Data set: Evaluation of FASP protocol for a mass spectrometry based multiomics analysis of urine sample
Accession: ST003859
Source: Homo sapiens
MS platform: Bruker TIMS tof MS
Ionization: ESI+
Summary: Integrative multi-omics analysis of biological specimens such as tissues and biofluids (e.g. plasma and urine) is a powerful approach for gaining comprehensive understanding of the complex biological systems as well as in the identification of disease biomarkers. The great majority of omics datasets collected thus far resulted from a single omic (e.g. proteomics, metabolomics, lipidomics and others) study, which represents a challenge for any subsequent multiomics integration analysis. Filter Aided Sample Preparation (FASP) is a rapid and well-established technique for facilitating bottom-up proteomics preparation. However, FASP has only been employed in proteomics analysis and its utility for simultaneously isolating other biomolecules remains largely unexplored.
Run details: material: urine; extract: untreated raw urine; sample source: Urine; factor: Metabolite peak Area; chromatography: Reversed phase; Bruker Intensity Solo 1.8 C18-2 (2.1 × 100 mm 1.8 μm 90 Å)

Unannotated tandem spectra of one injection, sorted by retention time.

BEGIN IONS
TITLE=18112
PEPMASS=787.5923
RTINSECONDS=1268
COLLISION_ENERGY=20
184.0703 999
787.5918 150
124.9971 60
185.0739 41
END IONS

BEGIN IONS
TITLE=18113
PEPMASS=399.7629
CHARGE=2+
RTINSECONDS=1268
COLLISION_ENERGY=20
478.3220 999
321.2059 744
319.1897 597
184.0698 460
162.9430 399
479.3235 383
86.0964 281
419.2483 268
320.1949 252
271.6469 246
339.2128 243
340.2208 243
55.0527 230
72.0792 227
41.0378 214
135.0459 188
117.0679 166
295.1906 166
END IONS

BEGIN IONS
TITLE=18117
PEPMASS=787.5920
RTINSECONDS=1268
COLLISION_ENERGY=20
184.0708 999
787.5899 106
185.0744 103
785.5732 57
785.6515 35
124.9979 24
END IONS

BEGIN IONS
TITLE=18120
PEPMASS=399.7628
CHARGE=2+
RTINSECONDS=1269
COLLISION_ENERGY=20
478.3237 999
321.2064 684
124.9982 511
479.3230 329
147.0779 324
245.1002 306
280.8672 297
319.1885 287
44.0568 283
380.2642 260
388.7541 260
271.6440 246
321.1917 242
163.0121 224
69.0691 192
311.2928 192
65.0373 187
262.2525 182
END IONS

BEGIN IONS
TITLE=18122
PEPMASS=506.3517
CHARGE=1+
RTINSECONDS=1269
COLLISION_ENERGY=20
424.7912 999
427.6822 901
271.0970 786
411.1136 737
193.9142 688
242.9844 672
411.1444 639
296.0579 622
216.0600 606
383.1107 590
180.0091 491
442.1690 491
332.9864 475
454.2682 459
182.8717 442
422.3260 426
506.3553 344
283.2297 311
END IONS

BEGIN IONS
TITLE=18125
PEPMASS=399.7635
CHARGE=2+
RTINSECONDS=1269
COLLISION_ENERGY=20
184.0698 999
295.1893 793
162.9424 754
478.3236 642
321.2037 407
57.0689 396
264.2621 391
262.2509 357
45.0334 312
319.1900 312
135.9807 307
479.3243 307
320.1946 301
239.1471 290
250.2507 273
390.2838 273
55.0518 262
73.0281 246
END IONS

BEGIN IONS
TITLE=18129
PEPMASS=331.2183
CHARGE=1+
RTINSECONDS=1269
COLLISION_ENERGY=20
331.2220 999
112.8989 859
136.0374 796
57.9351 749
185.9259 687
97.9555 656
51.9390 609
152.9837 546
216.9407 546
200.8536 453
145.8535 281
174.9227 156
62.0840 140
63.9882 140
115.9805 140
277.7524 140
291.3257 140
312.3817 140
END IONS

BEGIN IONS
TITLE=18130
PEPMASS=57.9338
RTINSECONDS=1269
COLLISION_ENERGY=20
57.9343 999
43.4267 33
END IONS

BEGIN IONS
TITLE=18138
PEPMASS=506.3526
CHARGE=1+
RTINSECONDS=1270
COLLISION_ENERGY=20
139.9971 999
124.9985 931
506.3533 779
193.8962 694
282.0070 643
352.9700 626
156.8851 593
321.9203 593
460.1131 491
359.8255 254
426.0844 237
222.2031 203
459.1037 203
78.9922 152
105.9174 152
150.9261 152
263.1906 152
341.2195 152
END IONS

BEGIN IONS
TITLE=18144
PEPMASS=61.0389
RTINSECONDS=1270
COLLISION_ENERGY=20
58.6083 999
END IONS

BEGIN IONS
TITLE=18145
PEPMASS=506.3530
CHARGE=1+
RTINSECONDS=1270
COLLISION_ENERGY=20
225.0840 999
67.0529 925
466.2650 851
475.7302 814
96.0410 796
240.8843 759
216.9940 721
325.1128 703
341.7689 666
283.2695 647
327.1680 629
344.8936 629
85.0277 592
302.1114 592
506.3550 592
359.1624 555
379.8102 555
393.8884 518
END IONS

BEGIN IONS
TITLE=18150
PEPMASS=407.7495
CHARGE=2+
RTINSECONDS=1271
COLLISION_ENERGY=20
184.0693 999
43.0532 604
478.3228 482
124.9954 438
191.0401 340
376.7107 336
167.0281 272
181.0234 257
41.0389 237
97.1006 237
71.0872 229
264.2652 229
370.2348 229
479.3300 225
185.0099 221
141.5422 209
176.0251 209
120.9725 205
END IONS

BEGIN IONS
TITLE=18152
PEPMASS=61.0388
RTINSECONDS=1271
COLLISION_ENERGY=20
43.9855 999
47.0865 300
50.4513 300
51.3495 300
END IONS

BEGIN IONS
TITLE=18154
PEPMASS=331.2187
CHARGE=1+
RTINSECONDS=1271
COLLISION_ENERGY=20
153.8913 999
284.8784 860
58.0646 845
331.2202 830
247.9283 676
214.9108 615
57.9349 599
152.9020 599
171.8509 538
261.8926 522
69.0337 246
69.0977 138
116.9031 138
266.1362 138
307.9749 138
310.2796 138
320.7654 138
328.8609 138
END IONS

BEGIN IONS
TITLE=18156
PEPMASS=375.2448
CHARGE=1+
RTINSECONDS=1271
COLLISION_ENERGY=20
375.2438 999
241.8902 63
153.0618 61
157.0562 55
188.8562 46
209.9355 40
216.0803 40
182.0295 38
308.9901 38
336.9824 35
208.8800 33
171.8726 32
94.8619 26
139.8639 24
348.8210 22
330.2147 12
47.0736 9
124.9880 9
END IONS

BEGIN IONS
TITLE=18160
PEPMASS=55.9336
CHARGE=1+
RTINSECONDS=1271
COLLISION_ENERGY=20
55.9340 999
54.9363 263
54.7827 40
END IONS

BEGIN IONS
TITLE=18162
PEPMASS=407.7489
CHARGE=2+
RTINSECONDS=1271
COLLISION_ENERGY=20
184.0694 999
57.0691 400
480.3329 400
478.3206 390
262.2469 345
124.9953 291
371.2540 263
55.0507 254
181.0206 241
336.1649 241
42.0354 227
267.8874 223
397.7739 209
264.2654 204
479.3241 204
151.1080 191
167.0646 191
353.1909 186
END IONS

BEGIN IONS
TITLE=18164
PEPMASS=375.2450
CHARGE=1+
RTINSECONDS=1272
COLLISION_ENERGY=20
375.2445 999
200.8759 51
42.0334 46
210.8747 36
210.8883 36
208.8817 34
178.9861 31
316.9059 28
358.0107 9
72.8821 8
78.8693 8
93.0337 8
244.0557 8
245.9451 8
287.8380 8
331.6944 8
341.3531 8
END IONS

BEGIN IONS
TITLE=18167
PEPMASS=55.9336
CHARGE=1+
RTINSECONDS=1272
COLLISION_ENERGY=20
55.9329 999
END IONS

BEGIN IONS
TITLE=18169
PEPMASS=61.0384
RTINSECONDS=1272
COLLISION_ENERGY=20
43.1475 999
44.6197 999
59.4027 999
END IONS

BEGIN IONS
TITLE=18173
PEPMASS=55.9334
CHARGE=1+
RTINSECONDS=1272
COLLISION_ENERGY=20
55.9332 999
41.4609 29
44.0869 29
48.8917 29
END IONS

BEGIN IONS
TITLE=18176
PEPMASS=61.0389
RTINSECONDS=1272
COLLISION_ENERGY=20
48.4465 999
52.2897 999
52.7019 999
52.7156 999
56.4801 999
END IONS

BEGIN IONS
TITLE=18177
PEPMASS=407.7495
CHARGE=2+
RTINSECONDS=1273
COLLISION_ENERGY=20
184.0721 999
122.9704 761
337.1765 749
338.1812 738
183.0074 678
189.0336 630
228.8870 619
55.9920 606
334.1649 583
478.3203 583
479.3268 500
334.1501 488
67.0552 476
310.1472 464
86.0951 440
210.8954 440
219.8973 428
291.0632 428
END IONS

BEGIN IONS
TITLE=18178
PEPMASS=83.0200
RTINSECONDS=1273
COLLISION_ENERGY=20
46.6207 999
61.5378 999
66.8328 999
77.4589 999
END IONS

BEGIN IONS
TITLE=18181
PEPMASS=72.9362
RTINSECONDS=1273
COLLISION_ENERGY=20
55.9338 999
END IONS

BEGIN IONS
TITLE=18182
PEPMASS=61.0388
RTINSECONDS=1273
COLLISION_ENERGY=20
43.4236 999
45.0238 999
47.5904 999
56.8587 999
END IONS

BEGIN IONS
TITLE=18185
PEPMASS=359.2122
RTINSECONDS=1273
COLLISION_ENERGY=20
55.9328 999
151.9333 799
157.8885 771
359.2122 642
215.7961 599
301.1346 500
67.0413 485
144.9921 471
351.8571 342
172.8558 314
357.1423 314
214.8567 243
99.9635 128
220.8148 128
292.7224 128
END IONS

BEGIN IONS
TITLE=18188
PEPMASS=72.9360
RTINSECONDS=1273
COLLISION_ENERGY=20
72.9356 999
55.9346 309
42.2663 60
49.3057 60
50.5585 60
51.9425 60
58.8769 60
59.1473 60
65.5770 60
END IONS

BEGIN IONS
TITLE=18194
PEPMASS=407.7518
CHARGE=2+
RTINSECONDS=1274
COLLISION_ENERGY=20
184.0712 999
106.9863 909
337.1771 842
335.1618 752
86.0960 662
276.8285 595
478.3392 584
43.0276 561
188.9231 561
479.3201 561
240.1010 517
355.1940 438
43.0544 404
365.3428 404
504.3414 393
346.2222 382
377.7429 382
214.8214 359
END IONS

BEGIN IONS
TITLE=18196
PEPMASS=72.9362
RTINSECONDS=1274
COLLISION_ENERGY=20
55.9336 999
72.9359 973
42.0324 141
43.0167 115
57.9329 79
44.9909 51
END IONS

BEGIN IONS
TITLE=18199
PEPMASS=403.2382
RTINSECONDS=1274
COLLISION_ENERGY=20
403.2386 999
272.9047 522
184.0795 389
341.8704 366
156.9945 311
384.7948 289
303.9115 266
130.9769 144
111.9237 111
47.9772 100
101.0570 100
215.0238 100
231.2825 100
246.9715 100
266.8187 100
358.4331 100
END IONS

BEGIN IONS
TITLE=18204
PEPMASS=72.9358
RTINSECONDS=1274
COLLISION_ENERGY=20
55.9341 999
72.9363 198
55.9476 179
56.9346 57
56.7516 47
52.9372 28
56.3290 28
63.9530 28
END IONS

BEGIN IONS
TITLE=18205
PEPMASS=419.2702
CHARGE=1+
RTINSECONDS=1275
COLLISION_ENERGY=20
419.2721 999
411.7633 414
143.9828 269
219.9907 235
168.8959 201
411.2817 188
256.8118 158
308.9714 158
359.1563 158
184.0721 154
174.9779 149
231.0825 137
300.9211 137
335.1614 137
254.0617 128
224.8409 124
236.8420 111
293.9296 90
END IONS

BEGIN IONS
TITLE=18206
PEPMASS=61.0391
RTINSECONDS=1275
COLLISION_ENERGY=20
52.6449 999
END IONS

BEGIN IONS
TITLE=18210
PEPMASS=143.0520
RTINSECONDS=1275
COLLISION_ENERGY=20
40.9686 999
56.9631 754
72.9358 648
55.9355 333
76.9493 158
END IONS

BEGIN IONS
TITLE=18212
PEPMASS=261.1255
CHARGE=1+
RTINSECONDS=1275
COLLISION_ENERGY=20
261.1256 999
59.0472 602
55.9334 370
141.9573 254
65.0361 238
158.9759 222
217.9860 222
56.9425 196
69.9324 196
217.8683 148
187.8600 116
170.8920 106
43.9399 48
73.1077 48
152.8282 48
241.2548 48
243.9771 48
END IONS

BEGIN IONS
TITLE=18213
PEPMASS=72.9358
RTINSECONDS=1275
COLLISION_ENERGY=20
72.9356 999
55.9338 435
41.0963 50
43.0217 50
57.2684 50
END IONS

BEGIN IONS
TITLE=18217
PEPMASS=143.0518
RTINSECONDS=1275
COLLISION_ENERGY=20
55.9358 999
47.9957 642
59.1727 642
64.3709 642
78.4483 642
83.0236 642
107.1633 642
107.6618 642
113.3583 642
113.6497 642
END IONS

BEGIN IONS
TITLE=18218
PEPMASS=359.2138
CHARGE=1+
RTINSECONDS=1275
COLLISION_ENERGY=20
359.2127 999
158.9664 908
169.9047 802
178.9696 681
215.8636 651
100.9287 605
189.8537 605
316.7632 590
217.8582 575
160.9622 560
316.8722 530
258.9137 515
126.8823 484
270.9839 469
170.8649 439
280.8040 439
298.9585 363
149.9053 182
END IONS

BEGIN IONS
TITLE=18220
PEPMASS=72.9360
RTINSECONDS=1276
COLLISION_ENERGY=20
55.9330 999
72.9360 743
56.9346 320
55.9402 261
56.6404 69
50.4011 44
55.4267 44
57.7702 44
END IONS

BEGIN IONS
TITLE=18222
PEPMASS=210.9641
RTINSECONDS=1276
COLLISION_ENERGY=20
150.9323 999
168.9478 905
109.0099 886
45.0321 659
46.9658 170
77.0376 170
111.0508 170
130.9060 170
208.9278 170
END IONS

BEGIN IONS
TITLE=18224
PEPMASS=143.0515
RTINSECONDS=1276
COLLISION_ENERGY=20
56.9406 999
50.9078 818
100.0326 818
105.8527 818
END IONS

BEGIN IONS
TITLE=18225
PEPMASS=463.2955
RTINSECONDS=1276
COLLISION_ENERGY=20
463.2983 999
184.0702 728
424.7817 728
240.9030 617
359.1830 604
372.7192 579
401.8165 555
435.8071 518
425.2963 481
241.8286 419
358.8974 419
311.2877 395
376.8267 382
382.8308 382
176.9831 370
163.0211 358
366.8768 234
44.0066 111
END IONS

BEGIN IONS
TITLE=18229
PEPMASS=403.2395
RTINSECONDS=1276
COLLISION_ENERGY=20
403.2395 999
240.8695 560
266.9285 456
59.0712 439
305.2341 388
155.8603 336
183.0656 284
187.9471 164
93.0686 77
120.0182 77
151.8892 77
165.8645 77
179.8535 77
252.7527 77
268.1348 77
271.9159 77
286.3041 77
313.3825 77
END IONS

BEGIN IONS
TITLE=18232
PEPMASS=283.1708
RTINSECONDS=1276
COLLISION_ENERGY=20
45.0330 999
43.0536 790
55.0531 395
232.9015 324
69.0673 307
101.9488 307
118.9374 302
43.0281 280
237.9774 252
109.0988 214
266.2419 209
227.8933 165
233.8763 165
53.0026 137
214.8859 132
41.0379 93
41.3572 93
166.9144 82
END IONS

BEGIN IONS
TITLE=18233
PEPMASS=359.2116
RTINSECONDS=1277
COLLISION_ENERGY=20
67.0551 999
233.0767 923
264.0270 867
202.9909 773
223.8421 773
235.8968 735
359.2155 698
72.9370 622
172.8694 622
172.8598 603
260.9081 603
206.8267 509
160.9864 396
204.9339 320
292.9268 189
129.1728 170
154.0274 170
160.0781 170
END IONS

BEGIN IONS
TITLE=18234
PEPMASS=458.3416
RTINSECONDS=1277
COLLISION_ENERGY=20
329.7274 999
296.9294 856
368.7787 840
283.8123 729
209.1163 698
121.0590 666
256.8550 587
441.3079 555
184.0701 476
375.2117 476
232.8120 444
320.7824 444
339.1952 444
302.7954 428
359.9491 428
53.0369 412
58.0730 317
399.0204 317
END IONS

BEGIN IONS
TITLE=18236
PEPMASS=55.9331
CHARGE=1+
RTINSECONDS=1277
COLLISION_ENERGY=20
55.9336 999
48.3503 10
END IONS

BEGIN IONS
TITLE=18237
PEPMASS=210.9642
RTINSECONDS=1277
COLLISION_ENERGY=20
107.9263 999
43.0163 903
44.0128 864
183.1509 730
150.9320 538
167.9889 500
168.9435 461
85.0957 173
90.8889 173
143.9644 173
END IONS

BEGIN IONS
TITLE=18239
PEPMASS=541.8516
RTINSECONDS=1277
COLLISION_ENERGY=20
174.9877 999
194.9152 953
404.7734 929
450.8075 929
240.9253 767
306.8567 767
465.7626 767
207.1803 743
266.1436 674
344.1294 674
239.7997 558
212.9656 418
286.8420 418
425.8283 372
465.8462 279
57.0129 209
65.0613 209
78.9503 209
END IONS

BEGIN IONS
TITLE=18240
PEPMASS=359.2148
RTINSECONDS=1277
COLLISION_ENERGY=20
359.2168 999
61.0388 962
211.8437 573
128.8676 524
175.8683 500
254.8889 487
150.9320 463
278.9225 390
298.9369 341
190.8707 280
209.0711 268
148.0001 231
59.0314 110
65.9467 110
76.8749 110
106.9194 110
116.8470 110
144.9467 110
END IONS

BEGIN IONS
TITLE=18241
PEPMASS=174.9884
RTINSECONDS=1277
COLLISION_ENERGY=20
44.9913 999
42.8877 134
48.4355 134
51.7365 134
73.0406 134
78.3259 134
82.6659 134
87.2081 134
99.5318 134
104.1134 134
144.7046 134
END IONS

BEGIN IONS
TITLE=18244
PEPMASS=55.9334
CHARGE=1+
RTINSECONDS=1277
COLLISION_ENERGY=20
55.9337 999
42.2091 15
44.1590 15
51.2076 15
END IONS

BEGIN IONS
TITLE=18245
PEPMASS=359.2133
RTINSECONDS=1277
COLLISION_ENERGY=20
170.8668 999
155.8569 855
56.9412 833
296.9301 666
248.9070 621
160.9167 577
55.9334 455
206.8878 377
309.9334 366
359.2109 366
171.8610 355
173.0057 344
214.8513 344
114.9569 333
270.8744 255
266.8771 244
277.9373 222
214.8327 200
END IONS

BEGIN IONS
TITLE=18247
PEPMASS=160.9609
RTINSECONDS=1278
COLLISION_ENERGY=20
56.9417 999
43.0175 605
54.0130 127
109.0984 127
124.0409 127
END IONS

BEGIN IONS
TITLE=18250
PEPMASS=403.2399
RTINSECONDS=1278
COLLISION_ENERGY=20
345.8574 999
403.2416 918
235.8868 877
109.9291 734
205.8992 693
280.9568 693
248.8717 591
147.9786 184
192.0709 184
226.0916 184
235.1228 184
326.1304 184
369.0805 184
386.4738 184
END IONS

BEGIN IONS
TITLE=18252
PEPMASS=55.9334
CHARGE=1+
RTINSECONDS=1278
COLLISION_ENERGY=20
55.9335 999
53.9370 40
END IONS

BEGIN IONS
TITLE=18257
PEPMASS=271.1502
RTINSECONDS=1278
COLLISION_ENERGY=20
45.0332 999
254.2442 815
168.9454 572
114.9566 446
178.9147 446
195.8737 446
72.9355 437
169.9357 378
211.9642 369
132.9680 349
202.9983 340
212.9586 291
204.9986 262
168.9201 252
134.9088 233
61.0186 87
90.8620 87
155.9725 87
END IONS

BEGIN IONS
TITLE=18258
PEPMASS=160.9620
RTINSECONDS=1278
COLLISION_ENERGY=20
56.9412 999
53.0376 657
56.9323 579
58.3402 118
58.3546 118
73.3256 118
83.6161 118
97.3765 118
110.9316 118
122.9475 118
131.4154 118
END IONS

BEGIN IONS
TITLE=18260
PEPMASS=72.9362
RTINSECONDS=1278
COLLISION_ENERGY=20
55.9332 999
72.9364 101
56.9419 70
END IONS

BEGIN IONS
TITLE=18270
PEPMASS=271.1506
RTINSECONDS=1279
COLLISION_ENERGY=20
254.2446 999
170.9409 981
53.0376 926
207.8710 872
230.9571 836
45.0356 799
255.2497 799
168.9165 745
152.9294 672
43.0177 654
150.9353 454
171.9679 182
45.9034 164
50.0658 164
61.9750 164
62.0542 164
117.0221 164
187.0421 164
END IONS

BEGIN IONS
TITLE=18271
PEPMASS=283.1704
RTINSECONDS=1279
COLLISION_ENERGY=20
45.0329 999
57.0684 714
41.0381 404
213.8850 256
237.9072 256
256.2584 221
256.3089 217
89.0595 207
114.0887 202
226.8913 202
69.0327 197
161.9808 192
79.0540 177
162.9666 177
240.0477 172
125.0941 89
121.1072 84
END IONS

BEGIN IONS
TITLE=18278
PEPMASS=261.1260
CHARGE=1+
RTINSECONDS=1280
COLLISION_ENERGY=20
261.1243 999
220.9708 775
128.9359 611
51.9388 597
102.9445 581
139.9403 581
223.8641 581
161.9751 552
55.9331 522
197.8870 522
202.9667 522
139.0676 432
133.0967 373
251.0486 298
51.0155 134
58.0525 134
104.1134 134
108.1418 134
END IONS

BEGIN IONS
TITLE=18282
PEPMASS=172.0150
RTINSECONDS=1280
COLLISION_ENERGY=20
67.0476 999
41.0731 899
48.3022 899
58.4531 899
70.6533 899
83.4451 899
126.9354 899
END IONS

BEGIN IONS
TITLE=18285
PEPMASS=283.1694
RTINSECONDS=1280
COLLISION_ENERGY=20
45.0329 999
55.0539 290
69.0690 264
89.0571 239
73.0284 218
111.1257 218
119.9167 201
192.9820 189
56.9641 164
83.0841 164
57.0685 155
177.1618 139
236.8858 134
44.0118 126
223.1658 126
221.2237 122
138.9616 118
101.9481 101
END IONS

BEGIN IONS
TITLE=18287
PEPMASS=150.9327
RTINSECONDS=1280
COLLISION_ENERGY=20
60.0257 999
118.1435 999
131.1471 999
146.0842 999
END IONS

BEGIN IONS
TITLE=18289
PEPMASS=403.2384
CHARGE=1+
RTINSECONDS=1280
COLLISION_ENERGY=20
293.9006 999
163.8945 960
51.9393 920
126.9443 862
283.2564 783
403.2419 725
304.9727 646
188.8644 431
86.0728 176
122.0968 176
136.8745 176
137.1780 176
232.2588 176
244.0508 176
278.1350 176
283.7965 176
301.8055 176
374.0005 176
END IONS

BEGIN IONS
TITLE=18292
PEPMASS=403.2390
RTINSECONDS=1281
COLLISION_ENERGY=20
279.0037 999
57.0332 980
220.0494 884
222.9967 826
278.8696 807
200.8516 788
345.0328 788
183.9697 768
197.8687 749
236.8704 711
360.9040 615
292.0599 557
311.9007 538
267.8575 480
116.9686 365
41.9073 173
76.0229 173
98.9822 173
END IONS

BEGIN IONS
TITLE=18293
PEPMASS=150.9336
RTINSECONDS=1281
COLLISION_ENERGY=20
90.9041 999
108.9116 780
112.9670 140
END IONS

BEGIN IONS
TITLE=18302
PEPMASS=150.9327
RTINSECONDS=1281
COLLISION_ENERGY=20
109.9255 999
90.9006 500
43.2529 173
66.4377 173
88.8745 173
END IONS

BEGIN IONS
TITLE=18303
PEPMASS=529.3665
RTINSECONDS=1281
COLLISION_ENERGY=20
45.0321 999
272.8233 899
400.4499 799
80.9458 766
485.3394 566
291.2289 533
178.1109 450
288.9369 450
425.8222 433
205.8517 333
250.7979 333
381.9579 316
343.1719 250
242.9010 233
105.9562 150
216.0159 150
228.8223 150
251.0938 150
END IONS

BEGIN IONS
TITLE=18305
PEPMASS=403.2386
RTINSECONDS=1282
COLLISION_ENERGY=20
403.2336 999
329.9026 496
361.3673 466
350.8270 353
257.8654 346
203.8762 263
379.7728 248
68.0475 218
299.7961 218
71.9044 173
143.9040 68
147.8678 68
165.8402 68
172.9959 68
226.7728 68
248.0793 68
248.9193 68
305.2063 68
END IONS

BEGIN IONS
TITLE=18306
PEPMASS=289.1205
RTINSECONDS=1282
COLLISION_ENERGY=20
55.9333 999
46.0644 896
190.0141 808
131.9816 779
205.9264 749
183.9679 676
289.1219 500
96.9013 426
85.9795 132
100.9101 132
END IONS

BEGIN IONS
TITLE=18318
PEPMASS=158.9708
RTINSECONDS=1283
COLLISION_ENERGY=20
55.9333 999
70.9585 517
59.0483 464
56.9414 456
133.9877 254
41.1618 79
44.1590 79
44.2593 79
46.5896 79
63.7922 79
65.4574 79
74.3710 79
74.9795 79
84.4936 79
88.9990 79
91.9831 79
101.9565 79
102.6178 79
END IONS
